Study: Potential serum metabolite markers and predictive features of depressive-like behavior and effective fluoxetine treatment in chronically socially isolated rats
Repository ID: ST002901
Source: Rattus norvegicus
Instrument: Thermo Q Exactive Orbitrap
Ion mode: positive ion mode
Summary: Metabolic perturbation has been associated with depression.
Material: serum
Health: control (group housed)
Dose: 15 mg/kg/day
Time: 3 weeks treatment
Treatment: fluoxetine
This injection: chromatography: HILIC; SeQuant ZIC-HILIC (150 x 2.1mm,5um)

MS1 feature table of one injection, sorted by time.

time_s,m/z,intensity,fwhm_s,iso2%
878,124.0886,1.5e5,63,-
878,81.0421,5.2e4,115,-
878,189.0461,4.2e4,125,-
878,238.1149,3.4e4,98,-
878,216.9222,2.5e4,66,-
878,583.2937,2.5e4,43,-
878,133.0632,2.5e4,62,-
878,89.0594,2.1e4,30,-
878,174.0813,2.1e4,76,-
881,180.0862,5.3e5,13,-
881,88.0391,3.5e5,207,-
881,225.1316,2.6e5,26,-
881,162.0757,2.4e5,20,-
881,172.1077,1.3e5,13,-
881,202.0682,8.9e4,13,-
881,217.1540,8.1e4,23,-
881,203.1398,7.6e4,10,-
881,231.1696,7.5e4,13,-
881,203.1598,7.5e4,23,-
881,83.0803,4.5e4,30,-
881,145.0492,3.8e4,20,-
881,123.0913,2.2e4,76,-
881,208.1326,2.0e4,30,-
884,199.1185,2.4e5,13,-
884,368.4238,2.3e4,102,-
884,138.0659,2.1e4,76,-
884,224.0647,2.0e4,92,-
884,381.2593,2.0e4,36,-
888,198.1233,1.1e6,13,-
888,220.1051,6.1e5,13,-
888,154.1335,3.3e5,13,-
888,127.0499,2.3e4,66,-
891,260.1597,3.8e5,16,-
891,266.1855,1.0e5,16,-
891,197.1281,1.9e4,46,-
894,204.1470,1.4e5,26,-
894,158.1284,9.3e4,26,-
894,229.0790,5.6e4,13,-
894,247.1133,3.2e4,16,-
894,145.1051,2.3e4,118,-
894,83.0727,2.0e4,23,-
897,884.7043,1.2e5,16,-
897,884.4527,1.0e5,13,-
897,75.0558,2.6e4,208,-
901,60.0446,2.5e5,69,-
901,61.0285,1.6e5,128,-
901,240.1006,3.0e4,43,-
901,248.9826,2.3e4,56,-
904,64.0159,1.1e6,49,-
904,221.1102,7.8e5,329,-
904,139.9876,7.1e5,13,-
904,196.0164,6.8e5,13,-
904,224.0111,5.9e5,13,-
904,180.0215,5.8e5,13,-
904,181.0140,3.7e5,13,-
904,223.9878,3.6e5,13,-
904,169.9769,3.4e5,13,-
904,157.0055,3.3e5,13,-
904,153.0106,3.1e5,16,-
904,137.9872,3.0e5,16,-
904,354.9309,2.8e5,16,-
904,180.9894,2.7e5,13,-
904,141.9579,2.5e5,13,-
904,141.9830,2.5e5,13,-
904,128.9505,2.4e5,13,-
904,181.9878,2.1e5,13,-
904,155.9735,1.9e5,16,-
904,110.0198,1.9e5,23,-
904,145.9851,1.7e5,20,-
904,167.9982,1.4e5,20,-
904,195.0051,1.4e5,13,-
904,178.9903,1.3e5,16,-
904,155.9932,1.1e5,26,-
904,103.9550,1.0e5,16,-
904,110.0080,9.8e4,59,-
904,195.9930,8.9e4,20,-
904,226.0115,8.7e4,13,-
904,200.9961,8.0e4,13,-
904,186.9806,7.9e4,16,-
904,201.9905,7.0e4,13,-
904,238.0267,6.7e4,23,-
904,246.1441,6.6e4,13,-
904,259.1392,2.8e4,13,-
907,192.0614,5.7e5,66,-
907,197.1029,5.1e5,13,-
907,219.0847,1.6e5,13,-
907,124.0886,1.5e5,62,-
907,276.1545,1.4e5,16,-
907,166.0510,1.0e5,62,-
907,206.0769,9.3e4,69,-
907,110.0711,9.2e4,16,-
907,211.1185,8.6e4,13,-
907,206.1140,8.1e4,13,-
907,125.0376,6.8e4,66,-
907,114.5582,5.5e4,43,-
907,141.0505,5.1e4,59,-
907,124.0410,5.0e4,53,-
907,94.0618,3.8e4,95,-
907,152.0815,2.7e4,13,-
907,265.0145,2.7e4,36,-
907,160.0753,2.7e4,79,-
907,211.0671,2.5e4,59,-
907,222.0217,2.3e4,56,-
907,105.0697,2.2e4,125,-
911,90.0548,1.6e6,134,-
911,83.0577,4.3e5,52,-
911,164.0665,3.4e5,66,-
911,104.0704,3.4e5,234,-
911,152.0357,3.0e5,66,6
911,94.0449,1.6e5,49,-
911,167.0892,2.2e4,56,-
914,165.0506,8.9e5,66,15
914,225.1228,4.6e5,16,-
914,219.1334,2.4e5,13,-
914,170.0407,8.7e4,62,-
914,288.1180,6.0e4,13,-
914,169.0454,5.4e4,59,-
914,240.1698,5.3e4,13,-
914,211.0558,2.5e4,39,-
914,94.5454,2.1e4,26,-
914,121.0839,2.1e4,78,-
914,170.0808,1.9e4,59,-
917,216.1450,3.4e5,16,-
917,317.1809,1.6e5,16,-
917,108.5761,1.2e5,16,-
917,223.0743,7.0e4,13,-
917,166.0640,5.0e4,53,-
917,124.0236,4.5e4,49,-
917,376.3196,2.3e4,85,-
920,84.0806,7.8e5,72,-
920,241.0304,7.1e5,13,-
920,196.1532,6.8e5,13,-
920,143.1176,5.9e5,10,-
920,123.0401,5.0e5,66,-
920,245.0375,3.2e5,13,-
920,279.6853,2.4e5,16,-
920,249.0446,2.4e5,13,-
920,210.1208,2.3e5,13,-
920,285.1185,1.7e5,13,-
920,239.1383,1.6e5,13,-
920,194.0590,8.2e4,66,-
920,232.1026,6.5e4,10,-
920,165.0671,3.9e4,53,-
920,156.0418,3.3e4,167,-
920,177.9957,2.6e4,56,-
920,238.0824,2.3e4,20,-
924,189.1343,1.5e6,16,-
924,168.0764,1.9e5,33,-
924,203.1387,1.7e5,16,-
924,152.0322,2.3e4,29,-
927,244.1285,6.3e4,13,-
927,232.1649,5.8e4,13,-
927,260.1962,5.4e4,16,-
927,83.0495,3.3e4,29,-
930,259.1394,2.5e5,13,-
934,288.2022,5.1e5,13,-
934,202.1545,8.3e4,13,-
934,189.0729,5.1e4,56,-
934,82.0651,2.3e4,82,-
934,257.3025,2.2e4,95,-
937,268.1259,2.7e4,13,-
937,198.1233,2.2e4,16,-
940,146.1649,3.1e5,56,-
940,246.1442,2.6e5,20,-
940,196.1804,1.2e5,13,-
940,108.0572,1.9e4,36,-
943,304.1606,5.9e5,13,-
943,84.0572,4.5e5,13,-
943,210.1208,1.7e5,13,-
943,211.1159,8.4e4,23,-
943,178.0705,3.5e4,135,-
947,286.1753,1.6e5,33,-
947,170.1283,8.9e4,20,-
947,83.0523,8.2e4,26,-
947,171.1125,5.6e4,13,-
947,88.0504,5.4e4,211,-
947,153.1019,4.4e4,33,-
947,168.0651,3.2e4,112,-
947,71.0127,2.3e4,95,-
947,388.3409,2.0e4,108,-
947,216.9223,1.9e4,23,-
950,203.1387,1.5e6,13,-
950,61.0398,1.2e6,231,-
950,110.0598,8.8e4,195,-
950,164.9202,7.9e4,23,-
950,140.1066,6.0e4,16,-
950,272.1598,5.4e4,20,-
950,205.1541,5.4e4,13,-
950,183.9648,3.8e4,13,-
950,157.0605,3.4e4,16,-
950,150.0548,3.3e4,92,-
950,127.0724,2.3e4,16,-
953,114.0660,9.6e5,43,-
953,125.0150,5.7e5,148,29
953,226.0801,5.5e5,788,-
953,160.0965,2.5e5,207,-
953,204.1338,2.0e5,13,-
953,109.0758,1.9e5,16,-
953,171.0897,1.8e5,16,-
953,125.0707,1.8e5,33,-
953,205.1178,1.5e5,13,-
953,126.1023,8.5e4,16,-
953,126.0547,7.8e4,656,-
953,142.9382,7.3e4,16,-
953,147.1124,6.6e4,20,-
953,299.1338,5.9e4,13,-
953,232.1286,5.7e4,13,-
953,165.0098,4.7e4,72,-
953,223.1061,4.3e4,251,-
953,133.0315,3.0e4,75,-
953,235.0893,2.6e4,26,-
953,128.0815,2.5e4,167,-
953,150.0911,2.4e4,29,-
953,188.0914,2.3e4,85,-
956,276.1546,9.4e5,13,-
956,74.0599,5.2e5,49,-
956,192.0739,4.1e5,20,-
956,214.0558,1.2e5,13,-
956,298.1362,8.4e4,13,-
956,83.0694,7.3e4,13,-
956,170.0815,3.4e4,23,-
956,139.0974,2.6e4,102,-
956,202.1069,2.3e4,59,-
956,122.0598,2.3e4,82,-
960,208.1803,1.8e5,13,-
960,158.1537,3.7e4,46,-
960,226.1642,2.7e4,115,-
960,133.0632,2.3e4,59,-
960,168.0157,2.3e4,29,-
963,298.1863,2.8e4,118,-
963,165.0468,2.5e4,62,-
966,157.0734,1.3e6,10,-
966,84.0806,8.4e5,16,-
966,141.1131,3.8e5,112,-
966,60.0446,2.9e5,56,-
966,166.0860,2.1e5,352,-
966,240.1055,1.2e5,527,-
966,156.0639,1.1e5,16,-
966,156.1123,7.4e4,13,-
966,159.1125,7.3e4,16,-
966,377.0910,6.2e4,16,-
966,148.0965,4.9e4,92,-
966,387.0459,4.0e4,16,-
966,140.0815,3.5e4,66,-
966,355.1091,3.4e4,16,-
966,127.0499,3.2e4,52,-
966,180.1015,2.8e4,134,-
966,80.0367,2.6e4,161,-
966,145.0968,2.3e4,56,-
966,256.2627,2.3e4,39,-
969,164.0843,1.5e6,13,-
969,93.0445,9.0e5,13,-
969,164.0905,7.2e5,13,-
969,187.0695,7.2e5,16,-
969,84.0572,6.1e5,43,-
969,311.1451,5.6e5,13,-
969,111.0550,5.2e5,13,-
969,111.0681,3.9e5,13,-
969,112.0866,3.2e5,13,-
969,82.0518,2.9e5,13,-
969,79.0289,2.8e5,154,-
969,117.0818,2.6e5,13,-
969,333.1269,2.5e5,13,-
969,320.1563,1.9e5,13,-
969,138.0658,1.5e5,13,-
969,218.1492,1.4e5,16,-
969,139.0499,1.4e5,13,-
969,224.0511,1.4e5,16,-
969,256.2991,1.4e5,563,-
969,167.0918,1.3e5,13,-
969,256.0006,1.3e5,13,-
969,83.0685,1.1e5,20,-
969,342.1382,1.0e5,13,-
969,365.0643,9.6e4,13,-
969,134.0709,8.6e4,13,-
969,120.0946,7.4e4,13,-
969,107.0602,7.3e4,23,-
969,102.0709,6.6e4,10,-
969,333.1145,5.2e4,13,-
969,136.0754,4.7e4,692,-
969,139.0863,4.7e4,46,-
969,121.0393,4.2e4,23,-
969,192.1015,3.6e4,36,-
969,194.0322,3.6e4,16,-
969,520.5069,3.5e4,161,-
969,136.0867,3.3e4,13,-
969,85.0394,3.3e4,39,-
969,68.0495,3.0e4,128,-
969,152.0816,2.9e4,29,-
969,161.0999,2.8e4,46,-
969,129.1043,2.7e4,141,-
969,128.0618,2.7e4,164,-
969,256.1748,2.6e4,161,-
969,122.0710,2.4e4,36,-
969,128.1431,2.2e4,33,-
969,189.0799,2.2e4,39,-
973,100.0788,3.7e4,29,-
973,77.0699,3.1e4,188,-
976,200.0402,3.8e5,23,-
979,88.0755,1.1e6,125,-
979,60.0558,4.0e5,13,-
979,262.1390,8.1e4,13,-
979,446.7707,5.1e4,13,-
979,100.0720,3.8e4,30,-
983,84.0805,1.2e6,23,-
983,64.0159,1.1e6,188,-
983,144.1016,6.3e5,13,-
983,130.1588,6.0e5,98,-
983,116.1067,1.9e5,16,-
983,155.1176,9.1e4,815,-
983,126.0660,6.6e4,781,-
983,98.0962,6.0e4,20,-
983,318.1285,4.1e4,56,-
983,242.1022,4.1e4,286,-
986,61.0398,1.3e6,26,-
986,70.0651,3.8e5,69,-
986,60.0445,3.0e5,49,-
986,130.1224,2.3e5,13,-
986,223.1434,1.4e5,16,-
986,142.0860,7.8e4,95,-
986,163.0304,5.1e4,267,-
986,125.9857,2.9e4,157,-
986,101.0725,2.7e4,112,-
986,139.0975,2.5e4,43,-
986,115.0537,2.1e4,33,-
989,184.1234,6.4e5,16,-
989,114.1023,3.6e5,16,-
989,117.0737,1.6e5,20,-
989,179.0894,1.6e5,16,-
989,122.0841,1.5e5,16,-
989,138.1050,1.4e5,16,-
989,207.1084,1.2e5,20,-
989,292.1968,9.3e4,13,-
989,857.1239,8.3e4,16,-
989,115.0863,8.0e4,16,-
989,142.1165,3.1e4,296,-
989,376.3197,3.0e4,56,-
989,108.0572,2.2e4,26,-
993,175.1266,1.4e6,16,-
993,175.1124,1.4e6,13,-
993,523.3409,5.6e5,13,-
993,175.1289,4.9e5,16,-
993,359.2375,4.4e5,13,-
993,371.2113,3.6e5,20,-
993,175.1061,3.3e5,13,-
993,697.4519,3.2e5,13,-
993,157.1081,2.4e5,16,-
993,131.1288,2.3e5,16,-
993,184.1292,2.0e5,13,-
993,175.1334,1.8e5,13,-
993,275.0427,1.3e5,13,-
993,167.1037,1.1e5,16,-
993,180.0736,7.1e4,13,-
993,83.0802,6.1e4,69,-
993,719.4326,5.9e4,13,-
993,270.0639,5.7e4,13,-
993,202.1222,3.5e4,33,-
993,254.0927,3.2e4,30,-
993,222.1484,3.2e4,59,-
996,204.1337,3.9e5,13,-
996,252.1335,2.1e5,13,-
996,545.3224,1.1e5,13,-
996,403.1486,6.0e4,13,-
996,81.0471,3.8e4,30,-
996,299.1820,3.7e4,49,-
996,381.2195,3.6e4,16,-
996,213.0743,3.3e4,16,-
996,75.0633,2.9e4,161,-
996,235.0892,2.7e4,26,-
996,210.1119,2.3e4,131,-
996,226.1642,1.9e4,26,-
999,114.0660,7.5e5,43,-
999,126.1023,4.6e5,13,-
999,153.0655,4.0e5,13,-
999,171.0896,2.5e5,13,-
999,109.0758,1.7e5,13,-
999,219.0822,1.6e5,30,-
999,96.0678,6.2e4,13,-
999,146.1171,3.9e4,30,-
999,274.1865,3.8e4,23,-
999,319.1599,2.5e4,16,-
1002,337.1706,3.5e5,23,-
1002,239.1481,5.5e4,445,-
1002,354.9304,3.9e4,13,-
1002,157.0057,2.5e4,13,-
1002,100.0788,2.5e4,13,-
1006,302.1337,5.5e5,13,-
1006,80.9478,3.2e4,33,-
1009,209.1279,8.9e5,16,-
1009,221.1489,6.7e5,20,-
1009,179.1280,6.1e5,16,-
1009,144.9818,5.9e5,49,-
1009,357.2485,2.5e5,16,-
1009,183.1579,1.2e5,13,-
1009,165.0506,8.7e4,221,-
1009,178.0582,5.0e4,46,-
1009,269.0189,3.0e4,23,-
1012,147.1047,5.1e5,16,-
1012,130.0901,4.2e5,13,-
1012,227.1132,4.1e5,13,-
